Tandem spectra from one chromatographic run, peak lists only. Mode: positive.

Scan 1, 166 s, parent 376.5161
120.0812(108);172.0862(171);200.0734(69);216.0742(96);233.1649(66);243.0867(999);244.0901(173);359.1370(101)

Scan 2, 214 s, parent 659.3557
70.0668(134);120.0814(76);147.0778(172);157.0605(300);159.0745(82);175.0713(250);185.0920(119);200.1040(88);226.1529(273);228.0989(372);229.1555(999);230.1565(172);246.1086(247);268.1284(148);295.1732(104);313.1863(161);325.2266(125);333.1419(130);376.2225(107);403.2433(91);472.2885(124);493.2867(221);493.7952(152);511.2922(95);513.3024(81);559.3264(95);610.3580(141);657.3701(74)

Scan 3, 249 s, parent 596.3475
126.0902(11);271.1458(14);285.1593(19);301.1583(10);343.1660(548);344.1720(999);345.1750(522);346.1777(82);467.2416(20);468.2491(136);469.2542(130);470.2643(213);471.2694(54);472.2729(15);593.3304(242);594.3365(109);596.3561(43)

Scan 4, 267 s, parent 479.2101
117.0713(39);182.0955(70);210.0932(69);211.1104(177);224.0812(59);238.1223(999);239.1250(151);250.1207(71);268.1329(477);269.1328(63);380.3323(507);381.3327(119);382.3436(143);398.3409(184);399.3448(43);449.1945(65);479.2094(94)

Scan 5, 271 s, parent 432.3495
84.0829(20);112.0767(123);161.1346(55);207.1118(22);255.2107(29);273.2238(53);414.3370(999);415.3374(229);416.3409(35);429.2657(23)

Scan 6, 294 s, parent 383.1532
229.0647(68);253.0624(100);258.1314(109);259.1337(179);260.1298(62);266.0703(115);267.0797(403);268.0843(110);269.0861(81);279.0824(110);281.0948(237);282.1014(218);283.1069(92);294.1049(193);295.1062(58);296.0996(94);302.1431(94);322.0887(75);337.1105(999);338.1151(287);339.1064(391);339.1612(76);340.1079(55);383.1514(481)

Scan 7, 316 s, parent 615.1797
556.1675(106);557.1705(51);615.1822(999)

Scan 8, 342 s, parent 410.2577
121.1013(571);145.1010(578);147.1146(585);309.2569(999);325.2567(685);337.2538(557);355.2661(585)

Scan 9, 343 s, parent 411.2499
411.2501(999)

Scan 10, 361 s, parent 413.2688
107.0829(53);119.0848(63);121.0997(78);135.1128(63);147.1192(105);149.1309(62);159.1211(54);175.1504(71);215.1784(104);355.2591(110);356.2664(55);357.2791(132);358.2890(65);413.2651(999)

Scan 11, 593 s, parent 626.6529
190.9032(28);289.9410(36);290.9287(24);351.9636(28);353.9536(29);393.9740(26);395.9700(31);413.9767(43);414.9816(28);415.9705(24);455.9866(24);476.9908(41);477.9897(31);478.9903(45);539.9963(41);541.0102(123);542.0165(45);559.0194(75);622.0278(33);623.0325(999);624.0346(643);625.0382(77)

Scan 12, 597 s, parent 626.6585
190.9020(79);288.9497(27);291.9289(23);332.9506(25);393.9700(28);394.9692(30);415.9787(47);416.9767(26);456.9974(46);476.9925(64);477.9927(35);478.9924(40);540.0029(42);541.0102(153);542.0110(77);559.0238(38);559.9941(22);622.0259(43);623.0311(999);624.0341(690);625.0363(94)

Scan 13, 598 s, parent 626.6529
190.9026(89);245.9373(30);289.9479(28);331.9631(35);351.9683(26);393.9724(42);394.9787(25);395.9738(26);414.9958(27);415.9809(41);416.9727(33);456.9890(34);457.9798(21);475.9894(23);477.9998(41);478.9994(41);479.9940(23);540.0088(34);541.0054(140);542.0119(68);559.0159(31);560.0182(27);622.0341(49);623.0314(999);624.0323(715);625.0380(68)

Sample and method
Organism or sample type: Homo sapiens
Mass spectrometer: impact
Clinical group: Crohn's disease
Material: feces
Treatment: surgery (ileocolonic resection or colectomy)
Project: SEED Grants - IBD Fecal
Keywords: GNPS, IBD, Fecal, Metabolomics
